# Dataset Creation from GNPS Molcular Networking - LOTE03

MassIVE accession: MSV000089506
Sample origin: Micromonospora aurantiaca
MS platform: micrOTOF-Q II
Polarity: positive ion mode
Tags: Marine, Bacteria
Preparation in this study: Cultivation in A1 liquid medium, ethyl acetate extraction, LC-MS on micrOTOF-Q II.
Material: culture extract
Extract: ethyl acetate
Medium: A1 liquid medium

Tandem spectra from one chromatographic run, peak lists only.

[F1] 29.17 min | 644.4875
| m/z | rel. int. |
|---|---|
| 117.094 | 44 |
| 118.084 | 28 |
| 133.084 | 27 |
| 263.123 | 16 |
| 269.155 | 20 |
| 279.194 | 17 |
| 280.198 | 22 |
| 291.218 | 73 |
| 295.706 | 28 |
| 306.730 | 30 |
| 309.182 | 34 |
| 309.705 | 18 |
| 328.741 | 18 |
| 329.271 | 18 |
| 349.257 | 56 |
| 353.321 | 20 |
| 354.254 | 24 |
| 367.257 | 33 |
| 371.232 | 37 |
| 399.367 | 19 |
| 407.292 | 62 |
| 419.258 | 18 |
| 429.257 | 23 |
| 440.326 | 19 |
| 445.364 | 18 |
| 459.281 | 28 |
| 465.341 | 21 |
| 483.359 | 21 |
| 501.416 | 19 |
| 505.338 | 21 |
| 556.379 | 18 |
| 572.407 | 16 |
| 581.405 | 28 |
| 604.368 | 17 |
| 641.466 | 26 |
| 642.510 | 100 |

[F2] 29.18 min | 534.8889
| m/z | rel. int. |
|---|---|
| 95.077 | 10 |
| 96.088 | 13 |
| 101.067 | 21 |
| 107.074 | 16 |
| 118.059 | 10 |
| 123.147 | 9 |
| 130.154 | 9 |
| 132.085 | 18 |
| 174.137 | 23 |
| 291.201 | 11 |
| 325.305 | 10 |
| 330.208 | 9 |
| 377.322 | 9 |
| 395.425 | 9 |
| 409.321 | 9 |
| 417.329 | 9 |
| 423.358 | 15 |
| 433.143 | 13 |
| 451.373 | 12 |
| 457.332 | 9 |
| 475.299 | 10 |
| 476.372 | 11 |
| 481.362 | 9 |
| 484.364 | 9 |
| 487.415 | 10 |
| 489.395 | 9 |
| 490.400 | 11 |
| 491.445 | 15 |
| 497.401 | 10 |
| 515.355 | 12 |
| 515.471 | 16 |
| 516.416 | 10 |
| 517.487 | 9 |
| 519.440 | 10 |
| 532.339 | 25 |
| 532.472 | 100 |

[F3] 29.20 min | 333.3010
| m/z | rel. int. |
|---|---|
| 89.066 | 24 |
| 94.066 | 38 |
| 95.082 | 29 |
| 96.085 | 19 |
| 97.063 | 15 |
| 99.118 | 25 |
| 104.055 | 18 |
| 105.072 | 24 |
| 107.057 | 29 |
| 121.115 | 18 |
| 124.122 | 24 |
| 125.140 | 18 |
| 131.100 | 22 |
| 135.123 | 26 |
| 151.090 | 21 |
| 270.197 | 18 |
| 280.216 | 31 |
| 284.196 | 13 |
| 288.250 | 27 |
| 289.277 | 19 |
| 290.217 | 33 |
| 291.117 | 26 |
| 294.300 | 16 |
| 297.293 | 25 |
| 300.973 | 11 |
| 305.134 | 21 |
| 307.265 | 24 |
| 308.921 | 23 |
| 313.266 | 82 |
| 314.279 | 92 |
| 315.276 | 45 |
| 316.292 | 26 |
| 317.280 | 66 |
| 318.319 | 11 |
| 330.317 | 12 |
| 331.212 | 100 |

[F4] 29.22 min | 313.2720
| m/z | rel. int. |
|---|---|
| 97.102 | 8 |
| 110.139 | 15 |
| 111.005 | 3 |
| 160.158 | 9 |
| 233.150 | 4 |
| 263.198 | 17 |
| 267.217 | 15 |
| 276.211 | 13 |
| 277.864 | 3 |
| 285.256 | 13 |
| 296.182 | 6 |
| 297.274 | 38 |
| 297.902 | 5 |
| 298.299 | 12 |
| 311.063 | 4 |
| 311.246 | 100 |

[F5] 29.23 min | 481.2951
| m/z | rel. int. |
|---|---|
| 95.086 | 12 |
| 102.050 | 11 |
| 107.081 | 17 |
| 131.130 | 12 |
| 136.043 | 10 |
| 254.169 | 12 |
| 256.301 | 17 |
| 257.300 | 11 |
| 270.320 | 57 |
| 283.176 | 100 |
| 284.192 | 25 |
| 284.319 | 10 |
| 298.353 | 19 |
| 305.275 | 12 |
| 333.250 | 10 |
| 343.263 | 11 |
| 409.322 | 18 |
| 419.335 | 22 |
| 426.382 | 12 |
| 427.319 | 13 |
| 429.343 | 17 |
| 433.349 | 36 |
| 434.360 | 26 |
| 435.366 | 35 |
| 436.422 | 12 |
| 441.318 | 28 |
| 443.293 | 10 |
| 445.340 | 26 |
| 447.363 | 10 |
| 452.358 | 17 |
| 462.349 | 14 |
| 464.318 | 20 |
| 466.366 | 11 |
| 477.971 | 14 |
| 478.326 | 33 |
| 479.399 | 97 |

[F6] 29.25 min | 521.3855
| m/z | rel. int. |
|---|---|
| 92.052 | 16 |
| 101.066 | 11 |
| 111.056 | 12 |
| 133.087 | 33 |
| 261.128 | 12 |
| 265.169 | 18 |
| 283.184 | 11 |
| 285.287 | 12 |
| 286.262 | 11 |
| 309.192 | 19 |
| 311.325 | 41 |
| 312.327 | 17 |
| 327.223 | 14 |
| 328.212 | 11 |
| 329.315 | 25 |
| 353.221 | 19 |
| 369.375 | 20 |
| 370.382 | 13 |
| 371.232 | 14 |
| 395.376 | 10 |
| 397.258 | 17 |
| 449.230 | 11 |
| 459.288 | 42 |
| 474.388 | 15 |
| 475.398 | 19 |
| 477.419 | 11 |
| 480.372 | 10 |
| 483.368 | 14 |
| 485.323 | 16 |
| 487.388 | 15 |
| 503.304 | 34 |
| 503.487 | 26 |
| 518.447 | 66 |
| 519.461 | 100 |

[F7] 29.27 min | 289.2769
| m/z | rel. int. |
|---|---|
| 97.085 | 100 |
| 105.072 | 69 |
| 107.084 | 45 |
| 215.047 | 53 |
| 260.939 | 20 |
| 271.155 | 51 |
| 272.212 | 88 |
| 286.313 | 61 |
| 287.152 | 31 |

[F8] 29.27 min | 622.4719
| m/z | rel. int. |
|---|---|
| 95.079 | 25 |
| 109.100 | 29 |
| 117.095 | 58 |
| 119.083 | 22 |
| 271.222 | 27 |
| 281.222 | 33 |
| 283.253 | 36 |
| 291.216 | 78 |
| 312.266 | 34 |
| 314.268 | 24 |
| 325.283 | 54 |
| 349.263 | 43 |
| 364.165 | 23 |
| 367.329 | 27 |
| 369.219 | 28 |
| 379.267 | 30 |
| 383.338 | 34 |
| 389.269 | 25 |
| 407.303 | 78 |
| 414.391 | 23 |
| 415.331 | 48 |
| 416.314 | 28 |
| 427.235 | 28 |
| 429.369 | 25 |
| 431.377 | 26 |
| 445.347 | 25 |
| 466.333 | 33 |
| 482.352 | 23 |
| 483.349 | 46 |
| 484.376 | 52 |
| 567.304 | 26 |
| 587.474 | 23 |
| 589.291 | 28 |
| 608.431 | 26 |
| 619.495 | 61 |
| 620.565 | 100 |

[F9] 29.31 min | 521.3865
| m/z | rel. int. |
|---|---|
| 117.090 | 33 |
| 131.072 | 21 |
| 133.088 | 70 |
| 177.110 | 23 |
| 285.283 | 68 |
| 287.178 | 14 |
| 309.192 | 36 |
| 310.180 | 13 |
| 311.334 | 39 |
| 312.348 | 15 |
| 327.203 | 16 |
| 329.309 | 72 |
| 347.317 | 13 |
| 353.209 | 37 |
| 354.217 | 16 |
| 369.361 | 21 |
| 391.342 | 26 |
| 395.239 | 16 |
| 397.243 | 29 |
| 406.282 | 15 |
| 419.331 | 13 |
| 435.387 | 13 |
| 441.271 | 13 |
| 459.290 | 38 |
| 479.332 | 20 |
| 485.301 | 25 |
| 503.320 | 54 |
| 503.472 | 22 |
| 504.321 | 14 |
| 505.409 | 14 |
| 518.472 | 56 |
| 519.454 | 100 |

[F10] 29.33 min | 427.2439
| m/z | rel. int. |
|---|---|
| 91.051 | 18 |
| 95.080 | 9 |
| 111.117 | 16 |
| 117.065 | 9 |
| 245.157 | 8 |
| 268.164 | 8 |
| 275.286 | 10 |
| 281.143 | 11 |
| 295.898 | 9 |
| 298.287 | 12 |
| 301.140 | 100 |
| 302.139 | 20 |
| 315.121 | 20 |
| 317.129 | 20 |
| 317.256 | 8 |
| 328.129 | 8 |
| 337.241 | 9 |
| 342.166 | 11 |
| 349.248 | 8 |
| 365.193 | 27 |
| 367.223 | 9 |
| 369.118 | 10 |
| 373.355 | 16 |
| 374.350 | 16 |
| 375.310 | 17 |
| 377.347 | 17 |
| 378.358 | 8 |
| 384.031 | 8 |
| 387.270 | 17 |
| 391.341 | 39 |
| 392.363 | 29 |
| 408.341 | 9 |
| 409.306 | 15 |
| 410.393 | 36 |
| 411.169 | 19 |
| 425.301 | 82 |

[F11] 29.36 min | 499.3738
| m/z | rel. int. |
|---|---|
| 105.082 | 12 |
| 121.091 | 17 |
| 261.219 | 18 |
| 262.174 | 10 |
| 265.171 | 18 |
| 270.245 | 14 |
| 275.230 | 12 |
| 283.265 | 16 |
| 284.268 | 10 |
| 285.285 | 20 |
| 291.231 | 60 |
| 292.229 | 15 |
| 305.253 | 41 |
| 306.260 | 15 |
| 309.177 | 13 |
| 310.200 | 12 |
| 311.280 | 10 |
| 313.258 | 12 |
| 327.193 | 11 |
| 349.289 | 29 |
| 371.227 | 21 |
| 391.364 | 13 |
| 397.239 | 10 |
| 415.226 | 11 |
| 417.390 | 12 |
| 421.340 | 10 |
| 441.260 | 11 |
| 445.351 | 11 |
| 456.331 | 17 |
| 457.345 | 27 |
| 480.349 | 9 |
| 483.382 | 20 |
| 484.381 | 19 |
| 496.511 | 75 |
| 497.372 | 95 |
| 497.515 | 100 |

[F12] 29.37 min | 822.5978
| m/z | rel. int. |
|---|---|
| 271.136 | 18 |
| 291.229 | 33 |
| 292.235 | 34 |
| 318.258 | 18 |
| 330.753 | 21 |
| 343.222 | 27 |
| 356.217 | 18 |
| 357.159 | 20 |
| 370.377 | 29 |
| 373.231 | 24 |
| 373.333 | 21 |
| 377.267 | 43 |
| 381.324 | 19 |
| 395.367 | 24 |
| 399.372 | 26 |
| 413.388 | 40 |
| 414.285 | 25 |
| 422.300 | 20 |
| 423.309 | 100 |
| 424.320 | 39 |
| 440.366 | 20 |
| 447.356 | 19 |
| 468.303 | 26 |
| 482.247 | 19 |
| 488.318 | 23 |
| 581.417 | 28 |
| 613.419 | 50 |
| 614.427 | 68 |
| 632.401 | 25 |
| 642.381 | 21 |
| 678.484 | 24 |
| 683.804 | 23 |
| 738.349 | 23 |
| 805.609 | 32 |
| 806.606 | 59 |
| 807.621 | 20 |
